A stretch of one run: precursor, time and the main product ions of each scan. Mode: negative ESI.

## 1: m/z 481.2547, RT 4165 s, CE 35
mass <- c(463.412, 445.244, 437.367, 435.284, 403.224, 381.136, 352.078, 322.103, 309.191, 286.923, 281.159, 277.236, 249.271, 207.239)
ab <- c(59, 14, 51, 54, 14, 15, 17, 19, 18, 19, 23, 13, 100, 16)

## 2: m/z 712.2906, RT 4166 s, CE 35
mass <- c(694.347, 622.274, 550.143, 471.245, 470.212, 452.158, 408.301, 380.172, 362.119, 309.208, 308.228, 290.152, 272.104, 254.091)
ab <- c(12, 14, 18, 14, 100, 43, 10, 21, 35, 10, 70, 12, 9, 13)

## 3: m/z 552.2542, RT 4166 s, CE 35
mass <- c(535.234, 509.385, 309.122, 308.125, 291.166, 290.091, 273.142, 272.177, 255.148, 254.072, 210.019, 179.000)
ab <- c(6, 4, 54, 100, 7, 27, 8, 18, 9, 24, 3, 8)

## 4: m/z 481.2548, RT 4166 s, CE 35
mass <- c(466.039, 463.078, 449.415, 445.151, 444.032, 438.733, 437.210, 436.344, 434.940, 385.194, 349.280, 284.135, 280.967, 249.111)
ab <- c(20, 76, 78, 23, 81, 48, 57, 43, 81, 60, 32, 29, 31, 100)

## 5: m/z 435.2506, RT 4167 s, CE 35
mass <- c(417.118, 403.257, 402.121, 391.353, 389.081, 357.394, 353.325, 341.132, 305.197, 290.091, 289.191, 267.290, 249.136, 237.229)
ab <- c(59, 35, 35, 46, 78, 48, 46, 27, 28, 27, 45, 90, 100, 27)

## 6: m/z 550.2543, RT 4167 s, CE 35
mass <- c(533.415, 532.255, 514.562, 488.233, 454.542, 422.219, 308.118, 306.182, 288.151, 272.236, 254.140, 210.245, 201.828, 178.955)
ab <- c(3, 6, 4, 3, 4, 3, 26, 100, 11, 22, 10, 3, 4, 5)

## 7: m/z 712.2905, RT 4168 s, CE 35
mass <- c(694.314, 622.332, 550.214, 471.215, 470.168, 452.130, 416.280, 408.240, 390.317, 380.132, 362.157, 308.149, 290.191, 254.063)
ab <- c(10, 26, 24, 17, 100, 41, 8, 15, 9, 21, 34, 87, 15, 14)

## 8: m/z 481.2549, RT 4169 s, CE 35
mass <- c(464.301, 463.303, 445.399, 437.103, 434.851, 426.359, 420.705, 419.687, 419.011, 417.143, 350.200, 331.036, 311.379, 249.010)
ab <- c(30, 94, 17, 81, 56, 20, 23, 16, 33, 29, 16, 31, 17, 100)

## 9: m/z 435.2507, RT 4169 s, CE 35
mass <- c(417.139, 403.282, 391.342, 389.184, 370.819, 367.212, 357.196, 339.261, 335.230, 317.378, 280.983, 267.078, 249.290, 199.894)
ab <- c(65, 80, 81, 100, 60, 25, 73, 28, 27, 45, 28, 36, 98, 29)

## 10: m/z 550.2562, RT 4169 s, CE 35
mass <- c(532.327, 522.100, 514.559, 506.084, 478.381, 454.320, 308.171, 306.085, 290.277, 288.001, 272.130, 254.158, 219.812, 179.060)
ab <- c(20, 4, 6, 4, 5, 6, 52, 100, 5, 17, 17, 29, 4, 9)

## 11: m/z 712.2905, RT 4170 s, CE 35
mass <- c(695.303, 623.159, 551.246, 472.338, 471.244, 470.124, 453.150, 452.068, 363.254, 362.025, 309.177, 308.155, 290.270, 254.099)
ab <- c(26, 22, 22, 30, 100, 77, 24, 30, 16, 34, 35, 85, 18, 19)

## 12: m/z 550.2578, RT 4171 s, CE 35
mass <- c(532.201, 514.288, 505.272, 454.231, 432.076, 421.287, 308.160, 306.109, 290.225, 288.151, 272.236, 254.191, 210.141, 178.980)
ab <- c(6, 4, 2, 13, 4, 5, 36, 100, 4, 19, 17, 17, 6, 5)

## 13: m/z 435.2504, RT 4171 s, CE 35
mass <- c(420.235, 417.376, 403.422, 402.662, 391.149, 389.039, 385.376, 371.285, 348.986, 339.372, 335.213, 281.199, 280.108, 249.198)
ab <- c(18, 30, 72, 37, 67, 100, 31, 28, 15, 16, 27, 20, 21, 55)

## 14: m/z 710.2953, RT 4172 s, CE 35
mass <- c(692.376, 650.259, 620.391, 548.305, 510.123, 468.158, 450.216, 388.236, 378.191, 360.243, 336.248, 326.181, 306.154, 254.165)
ab <- c(21, 13, 8, 18, 7, 100, 36, 8, 18, 10, 10, 8, 47, 9)

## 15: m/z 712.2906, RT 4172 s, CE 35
mass <- c(696.230, 667.891, 472.314, 471.234, 470.220, 454.241, 453.171, 452.232, 364.363, 363.201, 362.393, 310.044, 309.143, 308.163)
ab <- c(30, 21, 46, 76, 59, 31, 28, 20, 18, 34, 34, 19, 48, 100)

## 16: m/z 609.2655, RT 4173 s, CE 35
mass <- c(577.173, 565.396, 564.299, 549.231, 533.301, 517.242, 515.220, 505.352, 491.316, 487.224, 473.295, 455.314, 347.351, 332.280)
ab <- c(100, 29, 8, 8, 22, 63, 9, 52, 14, 36, 47, 11, 17, 8)

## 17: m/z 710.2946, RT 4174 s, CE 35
mass <- c(692.427, 674.654, 666.549, 620.674, 614.309, 548.384, 468.213, 450.287, 378.259, 376.266, 371.956, 360.199, 306.143, 254.135)
ab <- c(16, 13, 17, 12, 19, 22, 88, 40, 32, 20, 13, 28, 100, 14)

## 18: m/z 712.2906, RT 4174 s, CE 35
mass <- c(696.018, 472.291, 471.174, 470.138, 454.233, 453.355, 452.126, 390.359, 363.065, 362.203, 310.174, 309.185, 308.200, 253.924)
ab <- c(35, 35, 100, 34, 37, 46, 51, 24, 44, 29, 25, 80, 98, 25)

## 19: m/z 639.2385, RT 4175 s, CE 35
mass <- c(621.240, 595.383, 531.265, 381.245, 380.439, 363.311, 345.202, 327.248, 251.287)
ab <- c(9, 4, 2, 100, 5, 3, 3, 4, 4)

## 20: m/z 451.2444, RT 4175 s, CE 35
mass <- c(433.233, 419.310, 405.309, 391.439, 389.229, 373.328, 358.329, 297.209, 265.158, 246.969, 239.055, 225.054, 222.178, 207.107)
ab <- c(27, 100, 48, 37, 16, 15, 39, 41, 56, 55, 40, 23, 49, 36)

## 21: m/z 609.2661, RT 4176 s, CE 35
mass <- c(577.129, 565.257, 547.388, 533.237, 517.286, 505.193, 491.238, 488.185, 487.336, 473.218, 455.365, 445.481, 417.493, 347.236)
ab <- c(100, 48, 14, 24, 90, 89, 21, 11, 37, 32, 14, 15, 8, 11)

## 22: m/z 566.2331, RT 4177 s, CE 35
mass <- c(548.257, 537.320, 530.345, 522.444, 520.937, 519.565, 470.571, 469.175, 434.215, 425.838, 308.029, 234.828, 179.147, 176.884)
ab <- c(86, 44, 42, 44, 22, 30, 43, 100, 28, 27, 87, 23, 25, 27)

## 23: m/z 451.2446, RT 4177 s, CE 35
mass <- c(433.329, 419.257, 407.306, 405.321, 391.310, 373.401, 358.278, 297.202, 279.046, 265.166, 239.091, 222.116, 221.050, 207.131)
ab <- c(34, 100, 38, 56, 39, 21, 38, 60, 18, 65, 22, 36, 17, 44)

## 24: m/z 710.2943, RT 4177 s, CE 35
mass <- c(692.292, 666.109, 663.380, 620.378, 548.037, 468.169, 450.280, 416.323, 360.231, 358.306, 308.293, 306.070, 288.092, 254.104)
ab <- c(29, 13, 15, 21, 24, 100, 63, 16, 40, 17, 18, 99, 21, 22)

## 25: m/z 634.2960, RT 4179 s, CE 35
mass <- c(361.328, 308.032, 272.164, 254.174, 210.014)
ab <- c(19, 3, 100, 21, 6)

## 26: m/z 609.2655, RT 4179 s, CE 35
mass <- c(590.887, 577.262, 565.500, 564.833, 533.426, 517.276, 505.326, 491.180, 487.346, 473.234, 455.358, 449.230, 405.311, 347.311)
ab <- c(8, 100, 40, 16, 27, 94, 64, 39, 43, 41, 13, 10, 9, 24)

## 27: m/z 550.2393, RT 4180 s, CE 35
mass <- c(532.495, 522.316, 506.451, 504.506, 454.335, 410.187, 352.047, 340.227, 308.169, 306.177, 290.030, 278.164, 272.119, 254.110)
ab <- c(25, 7, 15, 10, 31, 13, 10, 7, 97, 100, 10, 8, 32, 33)

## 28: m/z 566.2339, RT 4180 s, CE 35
mass <- c(548.104, 521.932, 520.084, 470.353, 469.260, 458.448, 437.184, 434.385, 324.181, 308.182, 290.101, 271.306, 254.193, 235.048)
ab <- c(24, 19, 8, 13, 15, 9, 9, 11, 18, 100, 18, 15, 14, 11)

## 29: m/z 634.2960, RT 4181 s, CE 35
mass <- c(505.235, 361.336, 272.107, 254.141, 210.122, 179.022)
ab <- c(3, 15, 100, 22, 5, 4)

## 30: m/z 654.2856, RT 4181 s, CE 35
mass <- c(636.324, 618.400, 610.460, 488.233, 446.333, 412.210, 394.185, 376.355, 358.300, 340.150, 314.286, 232.159)
ab <- c(11, 5, 9, 4, 5, 100, 66, 4, 31, 14, 5, 12)

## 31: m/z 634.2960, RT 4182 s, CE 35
mass <- c(506.154, 505.256, 362.301, 361.237, 273.174, 272.100, 255.116, 254.057, 210.100, 179.092)
ab <- c(2, 5, 6, 10, 20, 100, 5, 21, 5, 3)

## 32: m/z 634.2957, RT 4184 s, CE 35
mass <- c(361.313, 308.182, 272.180, 254.154, 210.119, 179.146)
ab <- c(18, 3, 100, 25, 5, 2)

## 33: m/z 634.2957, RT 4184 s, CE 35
mass <- c(362.272, 361.232, 273.100, 272.089, 255.148, 254.065, 210.083, 179.057)
ab <- c(6, 12, 15, 100, 3, 23, 5, 3)

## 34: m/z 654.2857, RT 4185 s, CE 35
mass <- c(636.347, 618.263, 610.389, 600.324, 558.309, 448.341, 446.324, 412.180, 394.271, 376.295, 358.175, 340.146, 314.270, 232.104)
ab <- c(7, 7, 5, 2, 2, 2, 5, 100, 72, 6, 29, 14, 4, 6)

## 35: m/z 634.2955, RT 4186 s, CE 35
mass <- c(362.340, 361.280, 308.094, 273.096, 272.109, 255.161, 254.105, 210.156, 179.027)
ab <- c(6, 14, 3, 14, 100, 4, 22, 5, 3)

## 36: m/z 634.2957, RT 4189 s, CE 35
mass <- c(618.078, 506.231, 363.363, 362.321, 361.384, 274.188, 273.087, 272.081, 256.006, 255.105, 254.063, 211.185, 210.156, 179.119)
ab <- c(5, 3, 9, 12, 11, 54, 92, 100, 15, 27, 22, 7, 5, 4)

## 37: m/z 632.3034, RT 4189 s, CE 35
mass <- c(615.384, 613.896, 600.347, 455.480, 392.469, 359.393, 306.099, 272.173, 254.155, 225.881, 209.948, 197.188)
ab <- c(3, 3, 5, 3, 2, 26, 14, 100, 46, 3, 9, 2)

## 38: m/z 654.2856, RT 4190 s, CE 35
mass <- c(637.320, 619.410, 611.349, 489.174, 413.368, 412.232, 395.266, 394.228, 359.244, 358.205, 341.286, 340.346, 232.989, 232.167)
ab <- c(18, 35, 29, 9, 71, 75, 70, 100, 30, 46, 15, 26, 9, 13)

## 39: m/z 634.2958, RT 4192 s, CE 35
mass <- c(618.108, 592.241, 363.349, 362.247, 361.175, 308.122, 274.093, 273.075, 272.095, 256.129, 255.184, 254.125, 211.245, 179.098)
ab <- c(3, 3, 18, 23, 14, 3, 41, 75, 100, 12, 26, 29, 3, 4)

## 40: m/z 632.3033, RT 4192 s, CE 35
mass <- c(614.334, 574.425, 556.867, 359.313, 272.238, 254.239)
ab <- c(6, 4, 9, 15, 100, 16)

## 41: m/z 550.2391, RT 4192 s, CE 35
mass <- c(532.237, 514.412, 506.474, 496.366, 454.310, 384.132, 374.303, 342.163, 311.280, 308.202, 290.086, 288.102, 272.055, 254.200)
ab <- c(40, 16, 7, 11, 11, 11, 5, 11, 5, 100, 53, 5, 18, 43)

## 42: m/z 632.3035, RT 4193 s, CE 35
mass <- c(629.998, 618.125, 614.213, 611.336, 596.297, 546.482, 509.155, 442.989, 359.367, 272.136, 263.057, 254.253, 210.186, 185.110)
ab <- c(4, 3, 5, 4, 7, 4, 11, 9, 31, 100, 6, 32, 9, 2)

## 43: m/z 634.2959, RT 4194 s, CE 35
mass <- c(618.375, 617.267, 363.335, 362.278, 361.240, 308.160, 274.077, 273.117, 272.094, 256.139, 255.059, 254.088, 210.193, 178.991)
ab <- c(3, 2, 6, 20, 8, 2, 28, 65, 100, 6, 17, 24, 7, 4)

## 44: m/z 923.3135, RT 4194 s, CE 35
mass <- c(905.046, 875.347, 781.251, 727.289, 725.327, 551.322, 533.356)
ab <- c(12, 8, 7, 100, 3, 4, 3)

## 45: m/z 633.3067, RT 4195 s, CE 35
mass <- c(502.837, 359.222, 273.201, 272.077, 254.086, 210.077)
ab <- c(2, 12, 9, 100, 22, 5)

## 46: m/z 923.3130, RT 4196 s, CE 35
mass <- c(905.362, 904.600, 875.226, 781.335, 727.275, 725.345, 551.384)
ab <- c(6, 3, 7, 7, 100, 3, 3)

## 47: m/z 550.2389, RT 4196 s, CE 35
mass <- c(533.391, 515.219, 507.357, 471.183, 343.167, 313.290, 309.216, 308.120, 291.068, 290.098, 273.164, 255.214, 254.227, 237.063)
ab <- c(40, 31, 35, 14, 24, 19, 79, 100, 33, 40, 20, 22, 45, 18)

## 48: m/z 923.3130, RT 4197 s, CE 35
mass <- c(906.133, 905.060, 876.324, 875.245, 782.385, 781.437, 728.325, 727.296, 726.423, 725.302, 681.382, 622.257, 551.225, 533.326)
ab <- c(11, 15, 6, 8, 5, 4, 86, 100, 6, 4, 3, 2, 3, 3)

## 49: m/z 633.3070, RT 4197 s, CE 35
mass <- c(618.386, 615.367, 589.526, 502.664, 491.397, 475.353, 360.078, 359.240, 306.062, 273.180, 272.110, 255.323, 254.062, 210.056)
ab <- c(10, 24, 6, 3, 3, 9, 4, 24, 7, 20, 100, 6, 13, 8)

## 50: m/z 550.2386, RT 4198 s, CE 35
mass <- c(533.298, 515.495, 514.800, 507.398, 497.226, 471.370, 455.324, 309.135, 308.144, 291.111, 290.174, 272.048, 255.111, 254.150)
ab <- c(14, 24, 14, 14, 17, 10, 9, 60, 100, 37, 52, 9, 26, 40)

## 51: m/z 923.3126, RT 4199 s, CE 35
mass <- c(905.177, 875.260, 781.248, 727.295, 725.241, 680.240, 551.280)
ab <- c(10, 9, 5, 100, 4, 3, 2)

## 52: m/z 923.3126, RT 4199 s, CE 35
mass <- c(906.245, 904.960, 876.334, 782.189, 781.341, 728.275, 727.221, 551.270, 517.273)
ab <- c(11, 7, 11, 3, 4, 100, 74, 3, 3)

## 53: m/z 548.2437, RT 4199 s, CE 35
mass <- c(531.371, 520.235, 518.264, 512.484, 410.043, 359.286, 339.983)
ab <- c(40, 55, 26, 100, 12, 18, 18)

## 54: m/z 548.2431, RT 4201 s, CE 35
mass <- c(530.556, 503.386, 494.349, 490.272, 373.857)
ab <- c(47, 42, 21, 100, 41)

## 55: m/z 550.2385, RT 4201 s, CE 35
mass <- c(534.102, 516.397, 508.186, 498.365, 472.280, 310.177, 309.054, 308.109, 292.089, 291.198, 290.026, 256.180, 255.120, 254.151)
ab <- c(28, 33, 43, 23, 25, 90, 74, 100, 39, 38, 42, 19, 44, 55)

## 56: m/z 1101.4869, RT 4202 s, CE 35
mass <- c(1083.273, 1071.312, 1053.560, 925.411, 902.851, 889.081, 887.456, 875.227, 871.539, 770.987, 761.101, 727.567, 564.197, 533.642)
ab <- c(100, 60, 22, 12, 16, 17, 24, 8, 22, 11, 8, 16, 6, 9)

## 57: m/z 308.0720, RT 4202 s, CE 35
mass <- c(290.077, 272.112, 254.071, 210.142, 179.103, 161.969, 143.056, 128.057)
ab <- c(63, 100, 92, 5, 17, 10, 10, 10)

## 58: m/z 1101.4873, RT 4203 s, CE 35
mass <- c(1083.315, 1071.078, 1053.280, 905.047, 891.168, 887.192, 878.260, 792.558, 727.316, 581.247, 549.311, 519.307, 425.234, 373.226)
ab <- c(100, 18, 17, 5, 5, 33, 5, 7, 25, 12, 8, 9, 5, 5)

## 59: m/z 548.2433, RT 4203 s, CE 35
mass <- c(530.569, 501.811, 300.671)
ab <- c(100, 26, 17)

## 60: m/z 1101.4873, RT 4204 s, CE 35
mass <- c(1084.690, 1083.956, 1072.354, 1058.632, 1035.763, 1012.617, 964.133, 916.234, 888.455, 887.497, 749.386, 730.997, 728.397, 727.481)
ab <- c(18, 100, 93, 8, 11, 15, 14, 7, 26, 25, 8, 10, 25, 26)

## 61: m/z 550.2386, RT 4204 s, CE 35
mass <- c(534.356, 516.354, 508.436, 498.328, 472.232, 456.346, 310.126, 309.136, 308.136, 292.193, 291.151, 290.037, 254.993, 254.150)
ab <- c(26, 100, 38, 29, 34, 29, 99, 84, 95, 60, 53, 63, 40, 32)

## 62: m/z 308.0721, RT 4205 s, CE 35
mass <- c(290.066, 272.159, 254.093, 215.056, 210.087, 179.083, 162.021, 143.010, 128.021)
ab <- c(70, 100, 88, 2, 4, 17, 11, 10, 7)

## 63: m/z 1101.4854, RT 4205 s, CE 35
mass <- c(1083.187, 1071.288, 1065.674, 1021.745, 754.484, 709.120, 693.613, 547.457)
ab <- c(20, 42, 20, 13, 25, 7, 59, 100)

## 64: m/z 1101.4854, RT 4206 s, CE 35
mass <- c(1084.555, 1083.094, 1072.356, 1069.827, 1065.871, 1058.452, 887.228, 815.573, 800.397, 798.665, 782.296, 727.391, 550.415, 361.769)
ab <- c(100, 62, 70, 37, 25, 53, 20, 31, 21, 45, 19, 35, 39, 25)

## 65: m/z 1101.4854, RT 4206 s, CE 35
mass <- c(1085.573, 1073.478, 1037.543, 927.383, 921.469, 907.297, 861.470, 732.529, 713.561, 712.757, 610.286, 609.495, 549.287, 327.115)
ab <- c(100, 44, 10, 11, 10, 10, 45, 22, 20, 9, 15, 23, 18, 14)

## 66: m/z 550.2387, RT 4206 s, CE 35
mass <- c(534.298, 516.324, 508.363, 498.354, 472.325, 310.139, 309.113, 308.109, 292.102, 291.082, 290.144, 256.172, 255.076, 254.135)
ab <- c(43, 63, 40, 34, 24, 64, 100, 80, 43, 47, 63, 27, 25, 26)

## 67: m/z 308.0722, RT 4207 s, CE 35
mass <- c(290.090, 272.060, 254.092, 215.075, 210.077, 179.020, 161.964, 142.972, 127.956)
ab <- c(69, 100, 99, 2, 5, 18, 10, 10, 10)

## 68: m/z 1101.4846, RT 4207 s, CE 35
mass <- c(1084.357, 1072.266, 920.402, 908.322, 906.205, 888.686, 860.654, 841.281, 798.421, 782.210, 731.478, 728.509, 726.710, 694.255)
ab <- c(100, 25, 21, 27, 50, 15, 48, 46, 20, 63, 26, 18, 33, 23)

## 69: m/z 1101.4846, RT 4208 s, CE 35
mass <- c(1085.319, 1073.170, 1067.221, 1059.729, 965.460, 925.059, 907.543, 889.473, 861.355, 859.384, 802.509, 791.492, 773.364, 331.375)
ab <- c(32, 15, 30, 37, 62, 18, 100, 17, 77, 61, 16, 19, 12, 16)

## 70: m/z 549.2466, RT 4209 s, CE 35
mass <- c(531.238, 505.605, 453.252, 419.507, 386.256, 377.460, 305.796, 272.068)
ab <- c(27, 69, 46, 8, 18, 6, 26, 100)

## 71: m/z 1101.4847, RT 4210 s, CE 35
mass <- c(1085.538, 993.167, 953.252, 949.602, 924.887, 907.187, 794.440, 732.608, 675.553, 551.439, 476.814, 418.392)
ab <- c(100, 27, 6, 18, 31, 49, 10, 41, 12, 64, 18, 15)

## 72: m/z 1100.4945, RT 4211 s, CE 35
mass <- c(1064.492, 857.124)
ab <- c(26, 100)

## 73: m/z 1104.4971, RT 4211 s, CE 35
mass <- c(1086.648, 1056.137, 1044.410, 907.258, 846.360, 799.083, 552.370)
ab <- c(73, 45, 83, 68, 48, 17, 100)

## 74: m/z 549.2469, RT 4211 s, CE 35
mass <- c(505.261, 487.464, 363.893, 351.269, 289.110, 276.284, 272.227)
ab <- c(30, 13, 13, 28, 100, 47, 43)

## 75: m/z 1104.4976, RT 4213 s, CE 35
mass <- c(1086.207, 1056.621, 928.030, 862.382, 833.347, 815.563)
ab <- c(100, 27, 8, 24, 25, 16)

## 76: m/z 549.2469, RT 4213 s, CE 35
mass <- c(388.921, 383.029, 307.141, 287.842, 254.176)
ab <- c(36, 100, 39, 42, 68)

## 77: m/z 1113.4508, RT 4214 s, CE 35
mass <- c(1094.807, 1025.361, 811.716, 671.229, 542.434, 487.386)
ab <- c(68, 57, 46, 100, 85, 24)

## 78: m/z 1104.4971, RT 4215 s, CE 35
mass <- c(1086.237, 1056.693, 1013.182, 984.554, 966.300, 923.578, 861.782, 706.250)
ab <- c(60, 100, 75, 19, 56, 27, 39, 50)

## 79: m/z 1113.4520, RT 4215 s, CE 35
mass <- c(1095.611, 1065.748, 853.400, 835.232, 747.375, 724.133)
ab <- c(34, 53, 74, 100, 30, 39)

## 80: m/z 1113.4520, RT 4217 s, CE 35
mass <- c(1094.242, 840.334, 445.405)
ab <- c(66, 100, 34)

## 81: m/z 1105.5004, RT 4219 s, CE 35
mass <- c(1087.327, 1085.876, 1069.515, 1061.428, 1059.459, 1057.379, 1018.532, 876.021, 871.368, 744.001)
ab <- c(87, 44, 65, 100, 63, 25, 79, 95, 42, 52)

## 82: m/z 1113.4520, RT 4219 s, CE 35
mass <- c(1078.783, 1077.727, 853.514, 658.688, 650.980, 614.383)
ab <- c(34, 100, 78, 36, 65, 21)

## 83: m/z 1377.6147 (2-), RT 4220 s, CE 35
mass <- c(1182.282)
ab <- c(100)

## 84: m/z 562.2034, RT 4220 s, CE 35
mass <- c(544.269, 526.316, 518.256, 500.308, 482.347, 474.225, 464.306, 443.242, 438.315, 420.221, 407.379, 399.222, 392.317, 374.213)
ab <- c(100, 7, 56, 26, 38, 5, 8, 9, 8, 4, 6, 4, 13, 4)

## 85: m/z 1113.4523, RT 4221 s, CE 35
mass <- c(1096.642, 1095.910, 1094.083, 960.361, 856.236, 503.776)
ab <- c(100, 14, 32, 21, 26, 7)

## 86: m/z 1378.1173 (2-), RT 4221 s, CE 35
mass <- c(1334.021)
ab <- c(100)

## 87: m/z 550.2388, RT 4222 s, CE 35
mass <- c(532.287, 514.316, 506.257, 496.257, 470.313, 454.344, 384.186, 342.243, 308.120, 290.069, 272.076, 254.116, 210.234, 179.101)
ab <- c(8, 15, 17, 8, 11, 5, 5, 7, 100, 52, 11, 49, 4, 5)

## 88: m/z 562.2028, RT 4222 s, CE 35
mass <- c(544.200, 526.420, 518.205, 508.274, 500.377, 482.376, 474.051, 464.273, 438.199, 431.234, 420.349, 392.284, 381.403, 338.249)
ab <- c(100, 12, 63, 3, 23, 29, 2, 5, 8, 3, 3, 10, 5, 3)

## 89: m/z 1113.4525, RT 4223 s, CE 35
mass <- c(1096.299, 810.399, 760.365, 569.405, 550.276)
ab <- c(100, 34, 49, 59, 23)

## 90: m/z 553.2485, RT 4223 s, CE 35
mass <- c(535.289, 517.389, 509.379, 499.348, 473.372, 350.171, 311.091, 310.078, 309.113, 308.220, 291.313, 290.198, 257.178, 254.245)
ab <- c(40, 95, 54, 29, 39, 25, 27, 85, 100, 24, 25, 23, 26, 41)

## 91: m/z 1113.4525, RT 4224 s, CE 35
mass <- c(1097.127, 1085.414, 1079.098, 1071.311, 1070.120, 1053.730, 1051.459, 1011.060, 969.664, 798.430, 649.161, 516.439, 486.093, 415.100)
ab <- c(19, 13, 49, 91, 88, 20, 13, 65, 28, 74, 8, 100, 46, 43)

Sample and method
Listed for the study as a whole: Petroselinum crispum, blank sample
Instrument: LTQ-FT (Thermo Fisher Scientific)
Run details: organism: Petroselinum crispum; cultivar: Paramount; tissue: root
Project: LC-MS analysis of parsley
Accession: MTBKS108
